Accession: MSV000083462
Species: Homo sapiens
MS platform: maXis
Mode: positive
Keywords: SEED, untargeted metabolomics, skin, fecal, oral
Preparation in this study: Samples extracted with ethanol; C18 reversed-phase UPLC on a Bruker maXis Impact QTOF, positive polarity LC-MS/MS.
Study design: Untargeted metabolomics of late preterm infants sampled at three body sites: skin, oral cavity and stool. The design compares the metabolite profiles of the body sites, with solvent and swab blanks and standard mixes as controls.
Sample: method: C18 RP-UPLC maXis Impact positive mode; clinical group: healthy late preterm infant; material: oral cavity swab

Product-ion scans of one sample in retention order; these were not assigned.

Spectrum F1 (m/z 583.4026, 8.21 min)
major: m/z 583.403
moderate: m/z 263.001
minor: m/z 117.093; 133.086; 180.992; 216.993; 235.006; 264.005; 265.002; 267.159; 337.109; 389.258; 447.297; 505.339; 558.025; 563.378; 580.389; 581.360; 581.394

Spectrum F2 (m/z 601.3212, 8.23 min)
major: m/z 315.102; 601.322
moderate: m/z 179.071; 259.039; 316.108; 471.185; 499.250; 527.246; 545.259
minor: m/z 177.031; 180.074; 215.048; 365.144; 397.109; 427.193; 443.189; 445.205; 472.188; 500.257; 501.267; 528.250; 546.260

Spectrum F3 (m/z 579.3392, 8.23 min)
major: m/z 180.993; 235.004; 262.999
moderate: m/z 152.997; 162.981; 199.003; 216.993; 219.009; 237.057; 244.989; 264.003; 319.063; 393.138; 449.201
minor: m/z 181.997; 191.012; 281.010; 291.067; 293.120; 337.075; 375.127

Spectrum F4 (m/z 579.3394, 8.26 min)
major: m/z 180.993; 235.004; 263.000
moderate: m/z 152.997; 162.982; 199.003; 216.993; 219.009; 237.055; 244.988; 264.003; 319.063; 393.138; 449.202
minor: m/z 275.070; 281.009; 291.069; 337.075; 375.127

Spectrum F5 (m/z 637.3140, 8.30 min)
major: m/z 393.093; 581.252; 582.256; 637.315
moderate: m/z 147.118; 325.202; 337.030; 469.124; 525.188; 526.193; 583.258
minor: m/z 337.110; 394.097

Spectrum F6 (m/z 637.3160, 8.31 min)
major: m/z 393.093; 525.188; 581.252; 582.256; 637.316
moderate: m/z 147.119; 239.050; 337.030; 394.098; 469.126; 526.191; 583.257
minor: m/z 325.204; 337.111

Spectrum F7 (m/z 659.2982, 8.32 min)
major: m/z 659.301
moderate: m/z 601.318; 657.466
minor: m/z 337.112; 365.140; 656.456

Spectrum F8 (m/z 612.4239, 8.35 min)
major: m/z 612.423
minor: m/z 117.090; 133.086; 175.135; 177.116; 179.071; 180.991; 259.039; 283.267; 315.106; 337.108; 365.146; 561.250; 609.348; 609.404; 609.916; 610.421

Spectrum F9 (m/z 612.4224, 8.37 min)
major: m/z 612.424
minor: m/z 115.075; 117.091; 155.071; 175.137; 179.068; 180.993; 233.179; 259.038; 265.120; 267.159; 269.138; 283.268; 284.275; 315.102; 317.176; 331.213; 337.113; 417.250; 447.299; 505.345; 561.248; 563.384; 609.343; 609.428; 609.927; 610.349; 610.432; 610.916

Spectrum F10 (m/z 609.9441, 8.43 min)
major: m/z 117.093; 157.106; 175.134; 267.160; 331.212; 389.259; 447.296; 505.345; 563.387; 606.399; 606.913; 607.409; 608.429
moderate: m/z 133.089; 183.106; 233.180; 255.157; 265.149; 317.178; 506.345; 606.881

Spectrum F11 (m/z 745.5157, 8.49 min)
major: m/z 745.518
moderate: m/z 337.110
minor: m/z 184.076; 309.280; 310.289; 311.296; 365.147; 743.481; 743.555

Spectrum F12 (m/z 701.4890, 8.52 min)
major: m/z 701.491
minor: m/z 117.090; 175.135; 310.291; 337.108; 365.139; 403.253; 407.062; 699.462

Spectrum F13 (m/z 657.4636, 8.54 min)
major: m/z 657.463
minor: m/z 310.286; 337.108; 338.114; 339.114; 340.113; 655.396; 655.440

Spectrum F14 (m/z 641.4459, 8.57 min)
major: m/z 641.443
moderate: m/z 325.201; 337.108
minor: m/z 117.093; 175.133; 233.177; 305.164; 313.205; 326.208; 338.115; 389.255; 563.374; 564.393; 638.438; 638.939; 639.412; 639.467

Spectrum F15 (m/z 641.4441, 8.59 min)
major: m/z 641.446
moderate: m/z 325.203; 337.109
minor: m/z 117.093; 175.136; 297.282; 331.205; 338.116; 389.259; 447.302; 505.337; 563.386; 621.424; 638.444; 639.433; 639.462

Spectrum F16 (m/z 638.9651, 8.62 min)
major: m/z 117.092; 175.135; 325.203; 337.108; 447.295
moderate: m/z 99.082; 157.103; 186.127; 233.178; 291.219; 297.284; 303.145; 311.302; 313.201; 326.206; 331.216; 338.110; 371.247; 389.255; 390.254; 487.327; 505.344; 506.345; 563.383; 621.427; 635.375; 635.424; 635.488; 636.507; 637.364

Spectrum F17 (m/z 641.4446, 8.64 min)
major: m/z 641.444
minor: m/z 87.046; 99.083; 117.091; 157.124; 175.135; 186.126; 233.177; 291.221; 325.203; 326.209; 331.216; 337.108; 338.113; 371.242; 389.258; 429.279; 447.296; 448.294; 503.325; 505.339; 506.346; 563.380; 621.426; 638.438; 638.943; 639.443

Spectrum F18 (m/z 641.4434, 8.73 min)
major: m/z 641.443
moderate: m/z 115.077; 325.203; 326.209; 337.109
minor: m/z 117.094; 305.160; 365.132; 389.262; 621.418; 639.397

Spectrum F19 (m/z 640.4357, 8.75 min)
major: m/z 640.436
moderate: m/z 115.076; 325.203; 326.205; 337.107
minor: m/z 156.099; 185.120; 338.113; 445.277; 447.289; 590.901; 621.428; 637.436; 637.481; 638.521

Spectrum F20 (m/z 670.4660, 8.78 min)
major: m/z 670.465
moderate: m/z 365.141
minor: m/z 117.093; 149.064; 157.106; 175.135; 186.129; 291.220; 313.204; 325.197; 337.108; 447.292; 505.344; 563.386; 667.421; 667.517; 668.446; 668.517

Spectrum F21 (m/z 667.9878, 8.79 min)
major: m/z 117.093; 157.104; 175.134; 337.109; 365.136; 389.255; 447.308; 505.338; 563.391; 665.435
moderate: m/z 157.124; 176.138; 325.202; 331.216; 621.427; 665.380; 666.426

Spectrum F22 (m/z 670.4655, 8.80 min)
major: m/z 670.466
minor: m/z 115.077; 117.093; 157.105; 175.137; 186.125; 233.180; 291.225; 313.200; 325.209; 331.216; 337.110; 338.116; 365.142; 371.257; 389.254; 429.295; 447.298; 448.306; 505.343; 563.388; 621.423; 622.424; 667.396; 667.468; 667.523; 667.962; 668.413; 668.528

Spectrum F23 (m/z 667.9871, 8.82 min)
major: m/z 117.094; 157.107; 175.136; 186.125; 233.177; 313.205; 325.202; 331.212; 337.104; 365.141; 389.258; 447.298; 505.340; 563.382; 621.424
moderate: m/z 99.083; 108.085; 115.076; 206.140; 255.157; 291.227; 338.115; 366.145; 371.239; 390.254; 448.306; 487.328; 503.320; 506.332; 564.388; 665.433; 665.492

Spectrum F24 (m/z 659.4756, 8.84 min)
major: m/z 117.092; 175.136; 233.179; 313.204; 389.255; 447.303; 505.343; 563.385; 621.429
moderate: m/z 81.033; 87.046; 99.082; 115.075; 118.095; 157.109; 176.140; 177.122; 186.127; 255.159; 331.213; 337.111; 371.247; 387.243; 390.265; 429.287; 445.289; 448.300; 487.335; 503.324; 506.351; 561.371; 564.389; 603.413; 619.418; 622.428; 657.488

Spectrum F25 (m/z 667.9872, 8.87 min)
major: m/z 115.076; 117.092; 157.105; 175.134; 186.127; 233.180; 313.203; 365.139; 389.255; 447.297; 505.343; 563.381; 622.431
moderate: m/z 81.032; 99.081; 108.088; 255.164; 291.225; 325.203; 331.213; 337.113; 366.150; 390.252; 407.222; 429.299; 506.343; 564.385; 621.432; 661.446; 665.388; 665.485; 666.426

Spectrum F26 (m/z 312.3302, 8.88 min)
major: m/z 105.034; 149.062; 312.331
moderate: m/z 88.076; 150.064

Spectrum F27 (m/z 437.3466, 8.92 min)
major: m/z 437.347
minor: m/z 119.089; 133.100; 135.082; 147.117; 149.136; 173.137; 177.168; 187.149; 191.178; 215.145; 233.198; 235.172; 281.192; 287.241; 419.335

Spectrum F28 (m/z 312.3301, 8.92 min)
major: m/z 149.062; 312.330
moderate: m/z 88.077; 105.034
minor: m/z 116.973; 135.082

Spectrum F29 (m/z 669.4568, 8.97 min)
major: m/z 669.457
moderate: m/z 115.076; 197.009; 337.107; 365.142
minor: m/z 143.110; 157.126; 169.016; 325.212; 371.240; 387.239; 667.111; 667.413; 667.512

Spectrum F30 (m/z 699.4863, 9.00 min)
major: m/z 699.486
minor: m/z 87.045; 115.076; 117.092; 118.096; 157.106; 157.125; 159.141; 175.134; 184.076; 186.127; 233.176; 311.292; 312.306; 313.201; 331.213; 337.110; 365.137; 389.256; 447.297; 448.302; 487.337; 505.343; 506.343; 563.384; 564.381; 621.431; 679.466; 680.475; 697.484

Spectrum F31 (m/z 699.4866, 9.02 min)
major: m/z 699.486
minor: m/z 99.081; 115.075; 117.092; 157.105; 157.124; 175.135; 184.074; 186.125; 233.178; 313.203; 331.212; 337.108; 371.244; 389.255; 390.255; 429.285; 447.296; 448.302; 505.338; 506.343; 563.384; 564.387; 621.424; 622.429; 679.467; 680.473; 697.462

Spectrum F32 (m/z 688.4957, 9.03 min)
major: m/z 117.092; 157.106; 175.134; 233.176; 313.203; 331.215; 389.254; 447.298; 505.339; 563.384; 621.427; 679.470
moderate: m/z 87.045; 99.080; 108.087; 115.076; 137.110; 157.124; 176.139; 186.127; 215.162; 255.161; 291.218; 371.246; 390.259; 429.290; 445.283; 448.307; 503.324; 506.342; 564.390; 622.431; 680.469; 685.491; 686.462; 686.958

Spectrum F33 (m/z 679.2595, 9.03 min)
major: m/z 337.109; 365.140
moderate: m/z 117.092; 338.111; 366.144
minor: m/z 87.045; 108.087; 175.136; 367.146

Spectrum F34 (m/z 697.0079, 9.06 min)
major: m/z 115.076; 117.091; 157.106; 175.136; 186.127; 331.214; 389.255; 447.296; 505.342; 506.342; 563.381; 621.422; 679.464
moderate: m/z 81.032; 99.082; 108.086; 233.177; 255.157; 291.219; 313.204; 337.108; 371.241; 390.261; 445.283; 448.296; 503.319; 562.370; 564.390; 622.437; 680.473; 693.469; 694.461; 695.479

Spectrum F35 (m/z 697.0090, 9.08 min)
major: m/z 117.092; 157.108; 157.124; 175.134; 186.124; 233.182; 331.215; 389.257; 447.295; 505.339; 563.384; 621.423; 679.462; 693.459
moderate: m/z 81.030; 87.046; 101.097; 115.076; 215.147; 255.164; 291.219; 313.202; 337.107; 365.145; 371.245; 429.292; 448.305; 487.327; 506.352; 564.390; 622.424; 694.469

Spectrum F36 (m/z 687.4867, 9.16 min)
major: m/z 115.076; 684.463; 684.965; 685.466
moderate: m/z 116.079; 117.092; 173.117; 231.164; 311.185; 329.198; 337.107; 387.239; 389.254; 445.283; 503.327; 685.971
minor: m/z 97.063; 156.095; 185.121; 446.293; 447.301; 485.313; 505.335; 561.365; 619.407; 677.458

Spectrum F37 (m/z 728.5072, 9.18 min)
major: m/z 725.507; 725.841; 726.176; 728.506
moderate: m/z 726.509; 726.844
minor: m/z 117.092; 157.106; 175.134; 337.108; 389.254; 447.299; 505.337; 563.387; 621.422; 724.987; 725.995

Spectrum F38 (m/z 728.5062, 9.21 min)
major: m/z 728.507
moderate: m/z 725.506; 725.842; 726.176; 726.508
minor: m/z 115.076; 117.091; 157.105; 157.125; 175.135; 186.126; 215.148; 233.178; 313.201; 331.214; 337.108; 371.243; 389.255; 447.299; 505.338; 506.346; 563.385; 564.384; 621.423; 622.428; 679.470; 680.471; 724.977; 726.016; 726.841

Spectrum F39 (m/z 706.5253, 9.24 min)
major: m/z 108.087; 117.092; 175.135; 365.139
moderate: m/z 79.064; 87.045; 99.081; 115.076; 137.109; 157.123; 159.141; 166.129; 176.138; 233.177; 291.218; 337.108; 366.143; 367.269
minor: m/z 97.067; 116.080; 118.095; 158.127; 184.075; 215.166; 234.179; 309.229; 447.288; 505.340; 703.464; 703.533; 704.540

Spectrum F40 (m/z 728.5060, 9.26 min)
major: m/z 728.506
moderate: m/z 725.505; 725.841; 726.175; 726.511
minor: m/z 99.081; 115.075; 117.092; 157.105; 175.134; 186.125; 233.176; 244.169; 313.203; 331.212; 337.108; 371.245; 389.255; 390.255; 447.298; 448.302; 505.339; 506.343; 561.369; 563.383; 564.388; 621.425; 622.429; 679.463; 680.470; 726.845
